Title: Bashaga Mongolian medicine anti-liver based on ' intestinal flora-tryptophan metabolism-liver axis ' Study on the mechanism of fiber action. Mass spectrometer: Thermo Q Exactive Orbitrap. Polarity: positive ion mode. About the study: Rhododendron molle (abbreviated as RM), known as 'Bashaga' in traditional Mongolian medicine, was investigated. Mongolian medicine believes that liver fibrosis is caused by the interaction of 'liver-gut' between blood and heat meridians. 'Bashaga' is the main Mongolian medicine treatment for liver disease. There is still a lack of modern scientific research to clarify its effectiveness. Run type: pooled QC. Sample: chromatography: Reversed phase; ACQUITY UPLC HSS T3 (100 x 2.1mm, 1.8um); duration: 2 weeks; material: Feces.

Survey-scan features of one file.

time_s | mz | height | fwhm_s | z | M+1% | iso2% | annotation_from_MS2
631 | 393.3517 | 4.7e6 | 8 | 1 | 28 | - |
631 | 110.5223 | 4.7e6 | 54 | - | - | - |
631 | 282.2794 | 2.7e6 | 8 | - | - | - |
633 | 337.1673 | 8.4e6 | 9 | 1 | 16 | 38 |
633 | 182.9855 | 8.3e6 | 47 | 1 | 4 | 82 |
633 | 256.2637 | 4.6e6 | 9 | - | - | - | C16H34NO+
633 | 527.3556 | 2.9e6 | 6 | 1 | 35 | - |
633 | 186.9813 | 2.4e6 | 68 | - | - | - |
635 | 357.3000 | 2.2e7 | 9 | 1 | 23 | - |
635 | 339.2896 | 2.1e7 | 9 | 1 | 23 | - | C21H39O3+
635 | 265.2528 | 1.2e7 | 9 | 1 | 18 | - | C18H34O2 [M+H-H2O]+
637 | 124.0873 | 1.5e7 | 11 | - | - | - | C6H10N3+
637 | 311.2582 | 8.3e6 | 9 | 1 | 20 | - |
637 | 279.2321 | 4.4e6 | 9 | 1 | 22 | - | C18H31O2+
640 | 499.3400 | 1.0e7 | 9 | 1 | 32 | 4 |
640 | 501.2979 | 4.2e6 | 6 | - | - | - |
640 | 497.3606 | 4.2e6 | 9 | 1 | 38 | - |
640 | 499.3713 | 3.8e6 | 9 | - | - | - |
640 | 459.3471 | 3.6e6 | 9 | 1 | 34 | - |
642 | 131.5338 | 8.8e6 | 9 | - | - | - |
642 | 270.2794 | 6.1e6 | 6 | 1 | 18 | - |
642 | 621.4702 | 4.3e6 | 11 | 1 | 44 | - |
642 | 483.3660 | 4.2e6 | 9 | - | - | - |
642 | 477.3588 | 4.2e6 | 9 | 2 | 40 | - |
644 | 455.3459 | 3.7e6 | 11 | 2 | 58 | - |
644 | 369.2978 | 3.1e6 | 6 | - | - | - |
644 | 457.8232 | 3.0e6 | 9 | 2 | 50 | - |
648 | 297.2791 | 1.1e8 | 9 | 1 | 22 | - |
648 | 336.2899 | 4.7e7 | 6 | 1 | 23 | - | C21H38NO2+
648 | 265.2528 | 2.7e7 | 9 | 1 | 18 | - | C18H34O2 [M+H-H2O]+
648 | 247.2423 | 8.5e6 | 9 | - | - | - | C18H31+
648 | 283.2634 | 4.6e6 | 9 | - | - | - |
648 | 848.6305 | 4.2e6 | 9 | 1 | 45 | 11 | C42H90NO15+
648 | 315.2897 | 4.0e6 | 9 | - | - | - | C19H39O3+
650 | 124.0873 | 2.5e7 | 6 | 1 | 7 | - |
650 | 804.6045 | 8.1e6 | 9 | 1 | 47 | - |
650 | 144.9824 | 4.4e6 | 79 | - | - | - |
650 | 809.5589 | 3.5e6 | 9 | 1 | 51 | - |
650 | 123.0795 | 2.7e6 | 13 | - | - | - |
652 | 760.5782 | 1.2e7 | 9 | 1 | 41 | 11 |
652 | 765.5330 | 3.7e6 | 9 | 1 | 38 | - |
652 | 483.3820 | 3.0e6 | 9 | - | - | - |
655 | 716.5519 | 1.4e7 | 9 | 1 | 43 | 10 |
655 | 591.4600 | 1.2e7 | 9 | 1 | 36 | - |
655 | 569.4782 | 7.5e6 | 9 | 1 | 34 | - |
655 | 721.5072 | 4.2e6 | 9 | 1 | 48 | - |
655 | 413.3418 | 3.3e6 | 9 | 1 | 27 | - | C28H45O2+
655 | 629.4178 | 2.6e6 | 13 | 1 | 58 | - |
657 | 672.5257 | 1.3e7 | 11 | 1 | 36 | 8 |
657 | 677.4808 | 2.8e6 | 9 | 1 | 38 | - |
659 | 273.2578 | 4.7e6 | 6 | - | - | - | C20H33+
661 | 628.4996 | 1.2e7 | 8 | 1 | 36 | 9 |
661 | 313.2738 | 8.8e6 | 8 | - | - | - |
661 | 335.2558 | 7.2e6 | 8 | - | - | - |
661 | 299.2584 | 3.8e6 | 8 | - | - | - |
661 | 633.4544 | 2.8e6 | 8 | 1 | 36 | - |
663 | 584.4735 | 9.5e6 | 8 | 1 | 35 | 8 |
663 | 589.4279 | 2.6e6 | 11 | 1 | 39 | - |
665 | 411.3623 | 1.0e8 | 11 | 1 | 31 | 4 | C29H47O+
665 | 328.3212 | 2.5e7 | 8 | 1 | 19 | - |
665 | 393.3518 | 1.8e7 | 11 | 1 | 33 | 4 |
665 | 540.4475 | 6.8e6 | 8 | 1 | 26 | - | C28H62NO8+
665 | 189.1640 | 4.7e6 | 13 | 1 | 15 | - | C14H21+
665 | 496.4212 | 3.6e6 | 8 | - | - | - |
665 | 545.4025 | 3.0e6 | 8 | - | - | - |
665 | 177.1640 | 2.6e6 | 13 | - | - | - |
665 | 203.1797 | 2.5e6 | 11 | - | - | - |
667 | 217.1953 | 5.1e6 | 11 | - | - | - | C16H25+
669 | 124.0873 | 2.4e7 | 8 | 1 | 6 | - | C6H10N3+
669 | 468.3215 | 7.8e6 | 8 | 1 | 28 | - |
669 | 446.3394 | 5.5e6 | 6 | 1 | 35 | - |
669 | 284.2949 | 3.8e6 | 8 | - | - | - |
669 | 123.0795 | 3.0e6 | 28 | - | - | - |
672 | 308.2950 | 9.2e6 | 9 | - | - | - |
672 | 397.3832 | 2.9e6 | 25 | 1 | 28 | - | C29H49+
674 | 485.3606 | 1.3e7 | 9 | 1 | 32 | - |
676 | 144.9824 | 4.8e6 | 9 | - | - | - |
676 | 613.4442 | 4.3e6 | 21 | - | - | - |
676 | 645.4707 | 3.1e6 | 28 | 1 | 41 | - |
676 | 396.3476 | 2.4e6 | 9 | 1 | 27 | - | C24H46NO3+
678 | 362.3056 | 3.9e6 | 9 | - | - | - | C23H40NO2+
680 | 647.4859 | 2.5e6 | 9 | 1 | 49 | - |
682 | 403.3574 | 3.9e6 | 9 | 1 | 30 | - | C27H47O2+
684 | 427.3574 | 4.2e7 | 9 | 1 | 31 | 4 | C29H47O2+
684 | 409.3467 | 4.2e7 | 9 | 1 | 30 | - | C29H45O+
684 | 124.0873 | 2.2e7 | 15 | - | - | - | C6H10N3+
684 | 338.3419 | 5.0e6 | 15 | 1 | 23 | - | C22H43NO [M+H]+
684 | 378.3368 | 4.4e6 | 6 | - | - | - | C24H44NO2+
684 | 445.3680 | 3.0e6 | 19 | 1 | 28 | - | C29H49O3+
684 | 245.1902 | 2.9e6 | 9 | - | - | - | C17H25O+
684 | 631.4910 | 2.8e6 | 28 | 1 | 44 | 8 |
684 | 483.3821 | 2.8e6 | 9 | 1 | 30 | - |
686 | 406.3295 | 1.0e7 | 11 | 1 | 26 | - |
686 | 611.4648 | 2.4e6 | 21 | 1 | 43 | - |
691 | 128.1437 | 2.6e6 | 162 | 1 | 12 | - |
695 | 615.4598 | 5.2e6 | 38 | 1 | 33 | - |
697 | 293.2477 | 6.8e6 | 9 | 1 | 20 | - |
697 | 284.2950 | 3.4e6 | 9 | - | - | - |
701 | 459.3473 | 1.8e7 | 6 | 1 | 41 | 9 | C29H47O4+
701 | 617.4756 | 4.4e6 | 9 | 1 | 42 | - |
701 | 279.2321 | 3.0e6 | 21 | 1 | 17 | - | C18H31O2+
708 | 144.9824 | 9.1e6 | 34 | - | - | - |
708 | 425.3781 | 3.7e6 | 9 | 1 | 28 | - | C30H49O+
710 | 433.2851 | 3.7e7 | 9 | 1 | 27 | 4 |
710 | 432.2777 | 1.3e7 | 9 | - | - | - |
710 | 417.2541 | 7.1e6 | 9 | 1 | 26 | - |
714 | 112.0184 | 1.0e7 | 23 | - | - | - |
714 | 409.3468 | 8.4e6 | 8 | 1 | 32 | - | C29H45O+
714 | 427.3575 | 3.5e6 | 8 | 1 | 36 | - |
716 | 124.0873 | 7.5e7 | 8 | 1 | 7 | - |
716 | 123.0795 | 1.4e7 | 8 | 1 | 9 | - |
718 | 284.2950 | 6.3e7 | 8 | 1 | 20 | - |
718 | 407.3676 | 5.2e6 | 11 | 1 | 31 | - | C30H47+
718 | 465.3709 | 4.1e6 | 9 | 1 | 33 | - |
718 | 411.3627 | 2.7e6 | 8 | 1 | 29 | - |
721 | 312.3262 | 2.6e6 | 9 | - | - | - |
729 | 310.3107 | 4.5e6 | 9 | 1 | 24 | - |
729 | 371.3677 | 2.7e6 | 19 | 1 | 24 | - | C27H47+
733 | 111.0207 | 3.5e7 | 58 | - | - | - |
733 | 112.0184 | 1.4e7 | 21 | - | - | - |
733 | 131.5338 | 1.0e7 | 56 | - | - | - |
736 | 207.0177 | 3.4e6 | 69 | - | - | - |
742 | 295.2634 | 4.1e6 | 9 | 1 | 21 | - |
742 | 352.2848 | 3.8e6 | 9 | 1 | 22 | - | C21H38NO3+
742 | 263.2372 | 2.4e6 | 9 | - | - | - |
744 | 463.3551 | 3.2e6 | 13 | 1 | 31 | - |
746 | 124.0873 | 7.2e7 | 11 | 1 | 7 | - |
746 | 123.0795 | 1.4e7 | 11 | - | - | - |
746 | 112.0184 | 1.2e7 | 24 | - | - | - |
746 | 201.9759 | 2.4e6 | 41 | - | - | - |
748 | 605.4752 | 2.4e7 | 9 | 1 | 39 | - |
748 | 427.3574 | 1.7e7 | 9 | 1 | 34 | - |
748 | 445.3680 | 1.3e7 | 9 | - | - | - | C29H49O3+
748 | 583.4934 | 1.0e7 | 9 | 1 | 38 | - |
748 | 446.3741 | 8.2e6 | 9 | 1 | 26 | 4 |
748 | 468.3579 | 7.0e6 | 9 | 1 | 32 | - |
748 | 326.3420 | 5.3e6 | 9 | - | - | - |
748 | 629.4755 | 3.5e6 | 9 | 1 | 42 | - |
748 | 165.0913 | 2.7e6 | 9 | - | - | - |
757 | 131.5337 | 6.0e6 | 15 | - | - | - |
757 | 310.3106 | 4.5e6 | 9 | 1 | 17 | - |
763 | 124.0873 | 7.4e7 | 11 | 1 | 6 | - |
763 | 123.0795 | 1.4e7 | 9 | - | - | - |
763 | 144.9824 | 8.6e6 | 36 | 1 | 4 | - |
763 | 393.2977 | 5.2e6 | 11 | 1 | 27 | - |
766 | 415.3573 | 2.9e6 | 11 | 1 | 39 | - |
766 | 437.3393 | 2.9e6 | 9 | 1 | 42 | - |
766 | 397.3469 | 2.4e6 | 9 | - | - | - |
774 | 123.0795 | 1.2e7 | 9 | - | - | - |
774 | 568.4272 | 9.3e6 | 9 | 1 | 39 | 8 |
774 | 567.4200 | 5.6e6 | 9 | - | - | - |
